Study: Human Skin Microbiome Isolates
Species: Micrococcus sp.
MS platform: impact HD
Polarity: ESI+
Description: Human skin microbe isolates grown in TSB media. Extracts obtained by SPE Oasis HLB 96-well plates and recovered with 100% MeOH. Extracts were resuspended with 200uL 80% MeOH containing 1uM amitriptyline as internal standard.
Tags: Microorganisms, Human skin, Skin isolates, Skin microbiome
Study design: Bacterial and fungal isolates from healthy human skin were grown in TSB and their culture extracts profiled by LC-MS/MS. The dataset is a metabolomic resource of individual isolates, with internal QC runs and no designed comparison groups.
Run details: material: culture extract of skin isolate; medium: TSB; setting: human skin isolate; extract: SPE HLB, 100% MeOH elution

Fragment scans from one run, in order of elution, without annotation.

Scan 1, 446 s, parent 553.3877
mz | rel_int
:-: | :-:
211.132 | 120
229.138 | 284
313.170 | 1000
314.172 | 219
315.176 | 119
326.199 | 95
550.626 | 725
551.353 | 95
551.629 | 464
553.387 | 370

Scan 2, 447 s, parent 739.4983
mz | rel_int
:-: | :-:
198.957 | 50
299.248 | 18
497.269 | 252
498.269 | 42
563.460 | 48
564.469 | 22
685.441 | 18
736.477 | 25
737.461 | 30
739.500 | 1000

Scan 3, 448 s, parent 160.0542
mz | rel_int
:-: | :-:
65.006 | 46
115.026 | 223
118.039 | 82
130.040 | 1000
131.045 | 166
132.057 | 372
142.042 | 125
143.049 | 287
144.033 | 47
160.055 | 330

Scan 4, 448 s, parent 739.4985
mz | rel_int
:-: | :-:
190.884 | 44
198.957 | 155
199.001 | 48
497.270 | 242
498.274 | 63
565.447 | 46
683.390 | 42
736.486 | 45
737.333 | 45
739.499 | 1000

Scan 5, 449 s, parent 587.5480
mz | rel_int
:-: | :-:
80.916 | 22
437.186 | 92
438.195 | 24
558.012 | 66
559.021 | 20
585.326 | 17
585.439 | 18
585.489 | 22
586.047 | 23
587.547 | 1000

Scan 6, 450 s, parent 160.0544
mz | rel_int
:-: | :-:
115.028 | 324
116.026 | 64
117.033 | 241
130.041 | 1000
131.043 | 180
132.057 | 397
142.045 | 114
143.050 | 466
158.037 | 80
160.055 | 404

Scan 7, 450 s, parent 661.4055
mz | rel_int
:-: | :-:
95.057 | 52
194.985 | 1000
195.992 | 46
467.406 | 241
468.407 | 89
489.383 | 49
495.263 | 55
551.327 | 57
659.468 | 37
661.406 | 148

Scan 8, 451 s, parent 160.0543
mz | rel_int
:-: | :-:
115.029 | 171
117.031 | 238
118.037 | 53
130.041 | 1000
131.044 | 86
132.057 | 353
142.042 | 59
143.050 | 310
144.047 | 56
160.055 | 440

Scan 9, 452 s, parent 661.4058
mz | rel_int
:-: | :-:
194.985 | 1000
195.987 | 64
196.988 | 37
467.407 | 266
468.411 | 51
495.266 | 84
551.329 | 42
603.457 | 33
659.451 | 34
661.401 | 118

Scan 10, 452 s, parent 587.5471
mz | rel_int
:-: | :-:
437.191 | 69
438.192 | 38
558.017 | 101
559.017 | 31
585.467 | 20
587.547 | 1000

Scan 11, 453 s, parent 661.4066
mz | rel_int
:-: | :-:
176.974 | 55
194.984 | 1000
195.991 | 50
227.076 | 39
467.406 | 203
468.413 | 44
489.386 | 42
495.263 | 67
551.325 | 42
661.407 | 127

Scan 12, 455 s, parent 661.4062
mz | rel_int
:-: | :-:
95.056 | 59
194.985 | 1000
195.989 | 43
344.218 | 68
467.407 | 206
468.413 | 39
489.394 | 42
495.261 | 82
603.453 | 62
661.403 | 102
